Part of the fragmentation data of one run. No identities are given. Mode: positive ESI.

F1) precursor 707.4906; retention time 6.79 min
ms2 <- data.frame(x = c(175.0946, 293.1990, 325.2079, 355.2833, 365.0627, 365.1356, 366.0799, 366.1346, 409.2104, 411.0373, 413.2536, 421.2489, 448.3486, 457.3197, 565.3520, 704.9435, 705.1970, 705.3957, 705.4567, 705.5120, 705.6269, 707.4892),
  relInt = c(1, 1, 1, 2, 2, 26, 1, 3, 1, 1, 1, 1, 1, 1, 1, 1, 1, 2, 2, 1, 1, 100))

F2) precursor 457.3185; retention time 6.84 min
ms2 <- data.frame(x = c(97.0660, 137.0638, 149.0625, 154.0898, 173.0919, 202.1417, 205.1983, 227.1420, 233.1453, 240.1875, 253.0518, 261.2636, 383.2071, 423.3811, 438.3580, 439.3546, 440.3236, 441.2803, 455.2479, 455.3123, 455.3556, 457.3153),
  relInt = c(2, 3, 2, 2, 4, 3, 2, 2, 2, 2, 3, 2, 3, 3, 3, 3, 3, 2, 3, 5, 9, 100))

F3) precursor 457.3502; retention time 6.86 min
ms2 <- data.frame(x = c(83.0874, 175.1088, 177.0836, 189.1361, 207.1731, 215.1471, 229.1159, 229.1565, 230.1623, 231.1693, 233.1541, 243.1730, 247.1748, 279.2779, 303.1932, 437.3315, 438.3307, 438.3593, 439.3299, 455.3173, 455.3508, 457.3461),
  relInt = c(2, 2, 2, 3, 6, 2, 2, 7, 2, 2, 11, 3, 2, 2, 2, 5, 3, 5, 4, 10, 14, 100))

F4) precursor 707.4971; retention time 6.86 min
ms2 <- data.frame(x = c(303.2280, 337.0819, 337.1102, 355.2896, 365.0734, 365.1346, 365.2169, 366.1324, 367.1519, 369.2837, 389.2444, 452.2993, 510.4107, 528.4231, 529.4381, 530.4233, 546.4363, 547.4333, 704.5494, 705.3691, 705.4266, 707.4894),
  relInt = c(2, 1, 2, 1, 3, 25, 1, 4, 1, 2, 1, 1, 3, 2, 1, 1, 6, 2, 1, 1, 2, 100))

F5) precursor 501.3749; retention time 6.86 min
ms2 <- data.frame(x = c(97.1028, 117.0972, 165.0392, 175.1436, 183.0952, 183.1315, 191.1181, 201.1608, 237.1264, 237.1567, 279.2307, 280.0109, 295.2320, 309.1648, 309.2371, 381.1920, 481.3845, 485.2682, 499.1127, 499.1793, 499.3615, 501.3720),
  relInt = c(2, 2, 2, 2, 2, 2, 2, 2, 2, 2, 2, 2, 2, 2, 2, 2, 2, 2, 2, 2, 6, 100))

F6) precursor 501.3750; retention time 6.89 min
ms2 <- data.frame(x = c(117.0883, 207.0930, 228.1663, 233.1050, 233.1736, 255.1989, 301.1435, 303.2222, 319.0742, 333.1551, 360.1529, 372.0656, 377.2067, 392.2350, 410.1598, 429.3152, 444.3283, 481.3363, 483.2282, 499.1770, 499.3755, 501.3734),
  relInt = c(2, 2, 2, 2, 2, 3, 2, 4, 3, 2, 2, 2, 2, 2, 2, 2, 2, 2, 3, 5, 3, 100))

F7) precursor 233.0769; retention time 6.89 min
ms2 <- data.frame(x = c(232.0928, 232.1661, 233.0336, 233.0784, 233.1272),
  relInt = c(5, 6, 14, 100, 5))

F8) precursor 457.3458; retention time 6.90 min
ms2 <- data.frame(x = c(86.0104, 97.0964, 153.0873, 189.1719, 193.1960, 207.1731, 208.1819, 213.0929, 233.1584, 235.1774, 257.1601, 313.2489, 341.2470, 397.2137, 400.1820, 419.2569, 438.3517, 451.2781, 455.1599, 455.2861, 455.3223, 457.3458),
  relInt = c(2, 2, 2, 3, 2, 2, 2, 2, 3, 2, 2, 2, 2, 2, 2, 2, 2, 2, 2, 6, 7, 100))

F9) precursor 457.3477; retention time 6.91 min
ms2 <- data.frame(x = c(109.1031, 143.1086, 165.1287, 204.0716, 215.1713, 221.1964, 233.0686, 233.1858, 237.1498, 244.1593, 271.0507, 271.0822, 275.1124, 279.2114, 295.2518, 297.2386, 327.1488, 437.3458, 440.3652, 455.2631, 455.3477, 457.3510),
  relInt = c(2, 2, 2, 2, 3, 2, 2, 2, 2, 2, 2, 2, 2, 2, 2, 2, 3, 6, 2, 4, 12, 100))

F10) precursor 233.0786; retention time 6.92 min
ms2 <- data.frame(x = c(197.1391, 233.0762),
  relInt = c(6, 100))

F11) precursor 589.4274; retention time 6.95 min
ms2 <- data.frame(x = c(118.0817, 149.0615, 222.1233, 247.0927, 249.1356, 256.2486, 267.1996, 275.1204, 278.1420, 287.0975, 311.2531, 337.0408, 337.0564, 337.0988, 338.1083, 365.1387, 410.3464, 475.2666, 475.2909, 587.3446, 587.3926, 589.4262),
  relInt = c(4, 4, 2, 2, 2, 3, 2, 2, 2, 2, 3, 3, 3, 8, 2, 2, 2, 2, 2, 6, 4, 100))

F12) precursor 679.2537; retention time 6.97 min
ms2 <- data.frame(x = c(337.0234, 337.1034, 338.1091, 365.1345, 366.1385, 367.1461, 677.4779),
  relInt = c(3, 53, 13, 100, 22, 2, 52))

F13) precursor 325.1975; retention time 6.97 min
ms2 <- data.frame(x = c(95.0886, 122.0956, 127.0906, 149.0910, 153.1250, 155.1122, 166.1750, 169.0931, 266.0809, 266.2541, 270.2207, 279.2638, 289.2520, 307.1845, 307.2318, 307.2748, 308.2278, 309.2255, 320.1342, 323.1830, 323.2299, 325.1976),
  relInt = c(5, 4, 5, 5, 5, 4, 5, 3, 6, 5, 5, 6, 4, 6, 5, 16, 5, 3, 2, 2, 4, 100))

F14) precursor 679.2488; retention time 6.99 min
ms2 <- data.frame(x = c(337.1052, 338.1094, 365.1348, 366.1360, 367.1447, 677.4822),
  relInt = c(47, 12, 100, 16, 4, 48))

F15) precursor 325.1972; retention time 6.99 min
ms2 <- data.frame(x = c(95.0851, 113.0951, 123.1217, 153.0872, 171.0972, 212.0695, 267.2589, 274.1513, 279.2289, 286.0260, 288.9909, 289.2422, 291.2307, 307.2240, 307.2684, 308.2661, 325.2005),
  relInt = c(15, 8, 9, 5, 4, 6, 4, 8, 6, 4, 6, 5, 6, 5, 15, 6, 100))

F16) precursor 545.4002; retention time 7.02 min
ms2 <- data.frame(x = c(109.0851, 161.1303, 185.0559, 190.1226, 228.1405, 233.0832, 269.1533, 293.2329, 308.2383, 322.1849, 327.1718, 337.0719, 337.1037, 338.1154, 369.1838, 425.2993, 525.0270, 525.3734, 543.1284, 543.3047, 543.3813, 545.3992),
  relInt = c(1, 2, 2, 2, 2, 4, 2, 1, 3, 1, 2, 5, 18, 4, 2, 2, 2, 2, 2, 2, 2, 100))

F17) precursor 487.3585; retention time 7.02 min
ms2 <- data.frame(x = c(146.0460, 192.0967, 193.1900, 211.1091, 212.1295, 215.1328, 245.1196, 283.1516, 291.1973, 311.2191, 359.8977, 449.3467, 459.3231, 467.2723, 467.3179, 467.3462, 483.3515, 484.3330, 485.1107, 485.2672, 485.3248, 487.3635),
  relInt = c(4, 7, 4, 6, 4, 6, 4, 4, 5, 5, 4, 4, 5, 5, 5, 5, 4, 7, 62, 7, 12, 100))

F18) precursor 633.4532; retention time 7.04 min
ms2 <- data.frame(x = c(95.0894, 158.1053, 203.1684, 261.1012, 306.1697, 318.2075, 337.0642, 337.1048, 338.0881, 339.2841, 397.3401, 399.3415, 423.2915, 429.2694, 441.2828, 455.2250, 476.2734, 488.2135, 630.2257, 631.3916, 631.4276, 633.4474),
  relInt = c(3, 4, 4, 4, 3, 3, 5, 7, 3, 3, 4, 4, 3, 3, 4, 3, 3, 3, 5, 5, 13, 100))

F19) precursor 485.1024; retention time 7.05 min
ms2 <- data.frame(x = c(81.0732, 142.0807, 167.1042, 174.0341, 176.0976, 177.1256, 194.1587, 195.1367, 248.2102, 261.1190, 263.1841, 283.1257, 283.1722, 297.2477, 336.2073, 385.2512, 431.2455, 482.3297, 483.2006, 483.2948, 483.3426, 485.1081),
  relInt = c(39, 32, 36, 33, 35, 37, 32, 40, 36, 42, 44, 58, 54, 38, 41, 34, 42, 55, 32, 68, 47, 100))

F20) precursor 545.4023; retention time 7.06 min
ms2 <- data.frame(x = c(109.1003, 125.0955, 133.0896, 173.1326, 192.1082, 233.0375, 233.0794, 237.1557, 315.1284, 328.1734, 337.0147, 337.0602, 337.1007, 338.1088, 385.2734, 404.2576, 424.2428, 467.2508, 525.2953, 527.3309, 543.3713, 545.3973),
  relInt = c(1, 2, 2, 1, 1, 1, 5, 1, 1, 1, 1, 4, 13, 4, 2, 1, 1, 1, 1, 2, 2, 100))

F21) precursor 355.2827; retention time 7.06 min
ms2 <- data.frame(x = c(127.1321, 166.1050, 175.1150, 177.0902, 181.0865, 195.1134, 223.1539, 225.0913, 237.2129, 243.0732, 253.2515, 300.2390, 307.2162, 312.2708, 313.2586, 313.3011, 331.3002, 332.3011, 333.3067, 336.3055, 338.3476, 353.2636),
  relInt = c(65, 47, 89, 66, 35, 58, 59, 87, 53, 52, 48, 61, 52, 67, 48, 32, 51, 100, 57, 53, 53, 70))

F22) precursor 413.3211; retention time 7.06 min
ms2 <- data.frame(x = c(81.0643, 95.0787, 96.0939, 137.1349, 145.1109, 157.0947, 163.1487, 173.1384, 177.1293, 201.1643, 231.2122, 287.1974, 293.0688, 313.2898, 327.2663, 330.1784, 360.1494, 362.3315, 368.3641, 397.3323, 411.3502, 413.3240),
  relInt = c(3, 3, 4, 3, 6, 3, 3, 4, 4, 3, 3, 3, 3, 2, 3, 3, 2, 3, 2, 2, 18, 100))

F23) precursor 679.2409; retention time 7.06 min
ms2 <- data.frame(x = c(337.0552, 337.1027, 338.1042, 339.1057, 365.1357, 366.0573, 366.1388, 367.1460, 677.4765),
  relInt = c(8, 52, 14, 3, 100, 2, 22, 3, 17))

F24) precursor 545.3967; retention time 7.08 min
ms2 <- data.frame(x = c(101.0627, 117.0936, 177.1639, 233.0787, 242.0946, 246.0560, 255.2196, 331.2340, 335.2176, 337.0298, 337.1075, 338.0823, 339.1223, 357.1842, 373.2343, 421.2719, 485.2660, 512.2510, 525.4207, 543.3584, 543.3914, 545.4002),
  relInt = c(3, 3, 2, 3, 2, 2, 4, 2, 3, 2, 30, 3, 2, 3, 2, 2, 3, 3, 2, 4, 3, 100))

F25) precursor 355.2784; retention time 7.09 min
ms2 <- data.frame(x = c(160.1208, 165.1212, 166.1002, 181.0794, 183.1044, 195.1061, 197.1455, 220.1169, 222.0562, 225.0604, 225.0800, 229.1954, 230.1431, 281.1353, 309.2078, 313.2956, 331.2547, 331.3005, 332.3241, 338.3451, 353.2605, 355.2755),
  relInt = c(10, 6, 10, 15, 5, 18, 8, 9, 8, 28, 20, 8, 5, 10, 6, 20, 6, 17, 6, 8, 25, 100))

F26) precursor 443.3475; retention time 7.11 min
ms2 <- data.frame(x = c(119.0862, 132.1080, 143.0543, 149.0649, 155.0874, 175.1498, 177.1585, 178.1290, 241.1918, 253.1770, 269.1951, 285.1790, 285.2540, 325.2951, 326.2637, 412.3815, 425.3165, 425.3600, 427.3313, 427.3648, 441.3252, 443.3446),
  relInt = c(4, 5, 4, 4, 4, 4, 4, 4, 4, 4, 6, 5, 4, 5, 4, 4, 5, 6, 4, 4, 16, 100))

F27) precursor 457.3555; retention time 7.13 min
ms2 <- data.frame(x = c(97.0985, 111.0873, 149.0664, 175.1074, 175.1501, 218.1896, 232.1944, 245.2337, 277.2213, 301.2019, 325.2000, 325.2894, 326.2999, 327.3004, 353.2501, 413.3423, 439.3665, 441.3398, 454.7964, 455.2832, 455.3607, 457.3494),
  relInt = c(3, 3, 3, 2, 2, 3, 2, 6, 2, 3, 2, 11, 3, 2, 2, 2, 3, 4, 2, 2, 9, 100))

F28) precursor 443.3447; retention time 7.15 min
ms2 <- data.frame(x = c(81.0635, 111.1192, 177.0900, 186.0423, 189.0564, 197.0929, 225.1668, 253.1339, 261.1173, 267.1850, 275.2762, 315.0951, 327.2717, 389.1579, 399.3496, 423.3569, 425.3330, 428.2329, 428.3228, 441.2639, 441.3240, 443.3386),
  relInt = c(6, 7, 7, 6, 6, 6, 6, 6, 5, 6, 7, 5, 6, 7, 7, 5, 7, 6, 5, 7, 15, 100))

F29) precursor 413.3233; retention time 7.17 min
ms2 <- data.frame(x = c(93.0738, 109.1087, 119.0927, 133.0896, 163.1608, 166.0927, 175.1516, 252.1992, 279.2397, 281.1897, 291.2014, 299.2661, 302.2103, 312.2695, 336.1349, 393.3347, 393.3701, 397.3070, 397.3224, 411.3109, 411.3602, 413.3208),
  relInt = c(7, 8, 6, 8, 5, 5, 5, 5, 5, 6, 8, 5, 6, 5, 5, 4, 5, 5, 6, 9, 40, 100))

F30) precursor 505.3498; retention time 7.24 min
ms2 <- data.frame(x = c(95.0815, 167.0936, 189.1563, 192.1142, 199.0908, 233.0687, 235.1326, 262.1199, 279.2354, 281.1326, 285.2419, 289.2067, 377.1921, 410.1917, 424.4958, 473.3369, 502.3392, 503.2159, 503.2577, 503.2899, 503.3354, 505.3493),
  relInt = c(7, 7, 5, 5, 5, 5, 5, 7, 7, 6, 6, 6, 5, 6, 7, 5, 12, 5, 5, 5, 9, 100))

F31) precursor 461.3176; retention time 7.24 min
ms2 <- data.frame(x = c(121.1024, 163.1447, 167.1678, 171.0841, 196.1052, 203.1031, 205.1655, 205.1893, 239.1407, 281.2200, 285.2316, 341.2372, 422.3478, 440.3479, 441.3330, 441.4066, 443.3552, 446.3678, 458.3382, 459.2849, 459.3495, 461.3221),
  relInt = c(4, 4, 4, 4, 5, 5, 5, 7, 5, 4, 4, 4, 9, 6, 5, 5, 4, 4, 6, 4, 11, 100))

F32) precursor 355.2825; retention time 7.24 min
ms2 <- data.frame(x = c(125.0163, 145.1082, 149.1024, 165.0869, 258.1988, 303.2362, 317.2928, 331.3005, 332.2765, 337.2619, 353.0658, 353.2445, 353.2729, 355.2842),
  relInt = c(8, 10, 15, 2, 4, 6, 4, 21, 7, 7, 9, 5, 10, 100))

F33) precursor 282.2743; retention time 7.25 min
ms2 <- data.frame(x = c(95.0897, 97.0999, 100.0797, 109.1045, 111.1121, 123.1131, 135.0680, 136.1068, 137.1171, 149.0958, 153.1077, 210.1946, 219.1655, 225.2226, 226.1798, 243.2339, 245.1968, 245.2164, 245.2401, 248.2507, 263.1096, 265.2543),
  relInt = c(52, 29, 29, 49, 40, 39, 28, 34, 64, 32, 33, 27, 31, 30, 32, 57, 32, 31, 33, 29, 29, 100))

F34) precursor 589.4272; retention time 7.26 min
ms2 <- data.frame(x = c(199.1451, 257.2008, 281.1692, 295.1698, 306.1871, 307.2466, 313.1506, 317.1674, 321.2267, 337.1376, 363.2387, 388.2274, 393.3706, 411.2813, 411.3152, 411.3605, 412.3693, 543.3345, 587.2575, 587.3014, 587.3871, 589.4266),
  relInt = c(3, 3, 3, 3, 3, 3, 3, 3, 3, 4, 3, 3, 5, 4, 8, 36, 9, 3, 3, 3, 5, 100))

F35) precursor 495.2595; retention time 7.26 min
ms2 <- data.frame(x = c(165.1123, 175.1550, 180.0655, 189.1552, 207.0569, 213.1312, 233.0817, 259.0993, 269.2342, 299.2680, 337.1114, 383.1129, 405.2698, 439.1766, 455.2531, 458.3176, 475.3503, 492.3622, 493.2780, 493.3187, 493.3773, 495.2564),
  relInt = c(4, 6, 6, 5, 4, 5, 5, 4, 5, 4, 9, 7, 4, 15, 4, 4, 4, 4, 10, 19, 5, 100))

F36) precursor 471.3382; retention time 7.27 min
ms2 <- data.frame(x = c(119.0639, 125.1016, 143.0734, 165.1224, 166.9935, 167.1019, 171.1033, 175.1480, 201.1676, 203.1294, 215.0917, 245.1396, 261.1143, 287.0732, 301.2609, 343.1399, 371.2039, 411.3132, 413.3718, 453.3437, 469.3155, 469.3563),
  relInt = c(45, 46, 39, 45, 46, 53, 52, 58, 39, 59, 49, 61, 62, 50, 43, 100, 74, 56, 39, 62, 43, 63))

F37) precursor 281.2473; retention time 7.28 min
ms2 <- data.frame(x = c(83.0899, 86.1099, 97.1041, 99.0808, 109.1037, 123.1137, 129.0866, 133.0941, 147.0956, 151.1019, 156.1362, 175.1481, 185.1481, 189.1612, 207.1620, 245.2194, 247.9025, 258.0636, 263.2370, 265.2267, 265.2587, 265.3049),
  relInt = c(33, 41, 100, 46, 32, 36, 57, 70, 56, 55, 33, 49, 31, 37, 43, 47, 30, 30, 83, 38, 62, 31))

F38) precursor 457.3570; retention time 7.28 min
ms2 <- data.frame(x = c(159.1138, 167.1428, 191.1806, 193.1615, 207.1802, 213.1039, 273.1936, 283.1986, 396.3465, 413.3813, 414.3893, 421.3059, 421.3542, 422.3203, 437.3117, 437.3426, 438.3445, 439.3536, 440.3519, 455.2838, 455.3484, 457.3561),
  relInt = c(3, 3, 4, 3, 3, 3, 3, 3, 4, 4, 6, 5, 13, 3, 5, 3, 3, 14, 9, 4, 55, 100))

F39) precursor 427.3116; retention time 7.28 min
ms2 <- data.frame(x = c(91.0505, 123.1201, 161.1010, 169.0979, 171.1202, 207.2039, 237.1682, 243.1618, 269.1830, 282.2538, 289.2957, 299.2459, 311.2599, 339.2625, 340.2730, 408.2325, 409.3586, 411.2981, 411.3487, 411.3688, 425.3446, 427.3120),
  relInt = c(9, 11, 8, 9, 9, 12, 10, 8, 9, 10, 8, 9, 10, 9, 12, 11, 10, 9, 9, 9, 14, 100))

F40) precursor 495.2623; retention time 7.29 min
ms2 <- data.frame(x = c(117.0535, 173.0746, 177.1208, 191.0674, 213.0679, 233.0715, 239.1491, 249.1900, 295.2854, 365.1908, 437.3005, 439.1945, 441.2098, 442.2016, 457.3377, 466.3809, 476.4259, 479.2812, 479.3907, 493.2611, 493.3408, 495.2651),
  relInt = c(21, 21, 24, 15, 14, 17, 21, 14, 14, 39, 15, 17, 30, 24, 26, 15, 14, 15, 53, 15, 42, 100))

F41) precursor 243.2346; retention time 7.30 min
ms2 <- data.frame(x = c(107.0884, 125.0671, 159.1178, 175.1802, 196.1581, 201.1794, 219.1949),
  relInt = c(89, 95, 50, 19, 55, 100, 71))

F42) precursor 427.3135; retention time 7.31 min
ms2 <- data.frame(x = c(113.1282, 123.0913, 139.1122, 169.1150, 171.0753, 177.1652, 181.1731, 182.9985, 183.1100, 188.9358, 239.0569, 265.1990, 269.1813, 289.2212, 301.2454, 329.1090, 382.3109, 409.3558, 411.3198, 411.3446, 425.2842, 425.3488),
  relInt = c(67, 61, 55, 50, 56, 54, 77, 59, 49, 63, 51, 51, 51, 55, 52, 58, 59, 68, 100, 76, 79, 74))

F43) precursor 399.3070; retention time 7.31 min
ms2 <- data.frame(x = c(135.1093, 161.1404, 195.1741, 226.0855, 229.1495, 233.1565, 275.2484, 278.2122, 280.2226, 299.2413, 302.1380, 327.2130, 337.1089, 341.2838, 353.3205, 379.3304, 380.3260, 381.2935, 397.2420, 397.2917, 399.3071),
  relInt = c(7, 16, 6, 5, 9, 5, 7, 7, 7, 6, 11, 7, 10, 4, 14, 6, 8, 5, 11, 30, 100))

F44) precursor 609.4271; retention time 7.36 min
ms2 <- data.frame(x = c(95.0899, 127.0446, 159.1195, 238.1566, 267.1542, 279.2313, 300.2915, 337.1013, 338.1076, 384.3680, 393.2919, 393.3530, 411.3576, 412.3676, 429.3463, 429.3800, 447.3586, 573.4111, 606.3411, 607.3605, 607.3989, 607.4417),
  relInt = c(14, 12, 11, 11, 14, 13, 11, 23, 12, 15, 19, 20, 100, 32, 16, 15, 14, 12, 11, 11, 17, 14))

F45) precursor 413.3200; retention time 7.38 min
ms2 <- data.frame(x = c(101.0674, 105.0677, 111.0813, 139.1479, 159.1235, 163.1476, 201.1474, 207.9026, 209.1779, 256.1764, 271.1820, 300.2050, 302.2936, 368.3245, 382.7180, 383.3489, 393.3656, 394.3550, 395.3237, 411.3075, 411.3509, 411.3726),
  relInt = c(54, 55, 54, 44, 72, 46, 72, 40, 62, 44, 76, 38, 46, 51, 41, 56, 42, 72, 41, 100, 81, 75))

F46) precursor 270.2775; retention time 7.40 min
ms2 <- data.frame(x = c(100.0791, 149.1360, 171.1386, 233.2166, 234.2295, 251.2386, 253.1709, 270.2804),
  relInt = c(7, 10, 7, 8, 7, 4, 4, 100))

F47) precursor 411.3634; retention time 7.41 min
ms2 <- data.frame(x = c(95.0889, 97.0958, 111.0791, 133.0878, 133.1045, 135.1251, 145.0963, 159.1138, 211.1555, 217.1925, 235.1994, 241.1915, 243.2174, 277.2191, 318.6982, 371.3028, 381.3509, 393.2973, 393.3294, 393.3685, 393.4189, 409.2109),
  relInt = c(89, 67, 74, 93, 75, 79, 69, 88, 100, 93, 67, 75, 76, 99, 81, 78, 72, 81, 100, 100, 67, 75))

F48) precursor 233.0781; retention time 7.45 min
ms2 <- data.frame(x = c(191.1535, 233.0777),
  relInt = c(8, 100))

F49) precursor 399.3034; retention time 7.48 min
ms2 <- data.frame(x = c(83.0828, 95.0884, 98.0606, 135.1003, 145.1053, 203.1745, 263.2381, 304.2321, 323.2390, 325.0295, 327.2193, 327.2539, 344.2410, 361.1946, 368.1324, 381.2834, 382.3114, 383.3292, 396.3649, 397.2860, 397.3235),
  relInt = c(20, 17, 5, 21, 19, 18, 13, 11, 13, 21, 15, 17, 25, 19, 14, 13, 9, 15, 10, 100, 24))

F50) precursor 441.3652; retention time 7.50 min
ms2 <- data.frame(x = c(95.0882, 139.1470, 149.1138, 161.1350, 173.0984, 178.1605, 187.1165, 189.1567, 217.1952, 219.2084, 233.0752, 268.1968, 273.2448, 293.2165, 299.2524, 309.2632, 405.3487, 422.3562, 423.2984, 423.3641, 439.2003, 439.3279),
  relInt = c(84, 39, 33, 34, 67, 56, 51, 38, 45, 35, 43, 41, 38, 43, 39, 40, 48, 36, 45, 100, 34, 36))

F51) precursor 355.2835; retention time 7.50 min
ms2 <- data.frame(x = c(77.0102, 145.0961, 161.0850, 181.0829, 181.1549, 189.1037, 199.1397, 209.1868, 249.2233, 283.2628, 292.2628, 329.2820, 331.2325, 331.2567, 331.3090, 332.3031, 333.3037, 337.2926, 350.3184, 353.0551, 353.0890, 355.2849),
  relInt = c(11, 9, 9, 7, 8, 10, 14, 10, 9, 10, 7, 10, 8, 8, 15, 26, 8, 7, 6, 6, 15, 100))

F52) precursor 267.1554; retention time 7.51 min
ms2 <- data.frame(x = c(97.0915, 111.1014, 121.0905, 127.1580, 161.0986, 207.1216, 239.1466, 249.1606, 251.2170, 267.1571),
  relInt = c(7, 14, 13, 17, 8, 11, 8, 14, 14, 100))

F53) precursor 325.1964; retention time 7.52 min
ms2 <- data.frame(x = c(153.0958, 242.1487, 253.1952, 299.0772, 301.0942, 307.0111, 308.2252, 323.2249, 325.1991),
  relInt = c(11, 15, 12, 8, 11, 10, 14, 8, 100))

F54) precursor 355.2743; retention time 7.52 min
ms2 <- data.frame(x = c(97.1042, 127.1058, 143.0965, 147.0793, 165.1615, 181.1531, 185.1378, 191.0688, 204.9762, 211.2093, 243.1998, 245.0946, 313.2904, 331.1814, 331.3069, 332.2522, 333.3034, 353.2323, 353.2684, 353.3047, 353.3740),
  relInt = c(50, 39, 38, 40, 51, 43, 37, 27, 19, 46, 30, 38, 33, 29, 100, 35, 48, 21, 52, 28, 45))

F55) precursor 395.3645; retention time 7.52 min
ms2 <- data.frame(x = c(81.0677, 97.0950, 147.1128, 157.0849, 157.1086, 173.1218, 173.1322, 180.0650, 183.2031, 199.1304, 221.2128, 241.1880, 255.2068, 267.2091, 282.1925, 296.2078, 296.2561, 315.3112, 336.9904, 393.2065, 393.2929, 395.3676),
  relInt = c(13, 22, 20, 11, 15, 12, 13, 13, 14, 11, 10, 19, 11, 13, 13, 11, 14, 16, 10, 11, 26, 100))

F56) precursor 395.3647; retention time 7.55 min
ms2 <- data.frame(x = c(91.0419, 93.0746, 97.1013, 99.0423, 107.0484, 151.1505, 153.0452, 161.1228, 173.1385, 177.1275, 247.2414, 257.2164, 282.2563, 297.1205, 299.2671, 333.2799, 336.9909, 358.2383, 380.3029, 393.2629, 393.3045, 395.3667),
  relInt = c(20, 18, 15, 19, 20, 16, 20, 27, 18, 21, 15, 26, 23, 16, 21, 16, 16, 15, 18, 22, 20, 100))

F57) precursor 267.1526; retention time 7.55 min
ms2 <- data.frame(x = c(95.0848, 155.1366, 225.1952, 249.0811, 249.1725, 267.1538),
  relInt = c(18, 16, 14, 10, 16, 100))

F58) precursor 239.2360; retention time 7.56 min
ms2 <- data.frame(x = c(81.0662, 83.0901, 84.0787, 85.1049, 95.0881, 97.1034, 99.0766, 99.1140, 109.1036, 110.1045, 113.1343, 117.0898, 123.1142, 137.1357, 151.1393, 153.0717, 163.0761, 177.1506, 179.1082, 195.1225, 221.2120, 221.2313),
  relInt = c(13, 14, 13, 21, 100, 16, 3, 12, 36, 15, 9, 16, 16, 9, 6, 9, 30, 6, 8, 14, 12, 21))

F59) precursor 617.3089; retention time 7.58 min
ms2 <- data.frame(x = c(167.0719, 175.0363, 179.0712, 238.1699, 259.0027, 259.0363, 269.1449, 315.0933, 317.1589, 337.1007, 338.0998, 389.1424, 426.3798, 433.2634, 483.3151, 561.2477, 614.4524, 615.2832, 615.3475, 615.4041, 615.4628, 617.3067),
  relInt = c(7, 8, 14, 7, 9, 25, 11, 15, 10, 52, 19, 8, 7, 8, 9, 13, 7, 8, 13, 23, 22, 100))

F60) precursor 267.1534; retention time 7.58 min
ms2 <- data.frame(x = c(145.0971, 152.1158, 209.1133, 223.2195, 248.2415, 249.1507),
  relInt = c(39, 52, 51, 100, 47, 86))

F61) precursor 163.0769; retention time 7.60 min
ms2 <- data.frame(x = c(105.0307, 163.0765),
  relInt = c(24, 100))

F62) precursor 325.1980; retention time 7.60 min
ms2 <- data.frame(x = c(95.0489, 101.0584, 123.1162, 148.1053, 155.1815, 204.1628, 223.1939, 235.1044, 247.2421, 269.1393, 270.1293, 276.2469, 281.1538, 307.1615, 323.2709),
  relInt = c(38, 38, 47, 69, 27, 14, 37, 39, 100, 28, 35, 40, 29, 35, 40))

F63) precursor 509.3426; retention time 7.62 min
ms2 <- data.frame(x = c(95.0790, 96.0359, 200.1473, 203.1359, 210.1164, 257.2459, 273.0799, 293.1900, 325.1920, 354.2126, 411.2007, 435.3109, 467.3188, 468.3153, 494.3337, 506.3455, 507.1923, 507.2238, 507.2710, 507.3146, 507.3743, 509.3404),
  relInt = c(4, 5, 4, 4, 4, 4, 4, 5, 4, 4, 4, 5, 5, 4, 4, 8, 4, 5, 8, 14, 10, 100))

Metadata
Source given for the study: environmental samples
Mass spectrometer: maXis
Study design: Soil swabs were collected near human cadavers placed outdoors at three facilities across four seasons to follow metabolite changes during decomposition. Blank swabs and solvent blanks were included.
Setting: semi-arid steppe facility
Treatment: cadaver decomposition
Method: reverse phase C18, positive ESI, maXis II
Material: soil swab near human cadaver
Study: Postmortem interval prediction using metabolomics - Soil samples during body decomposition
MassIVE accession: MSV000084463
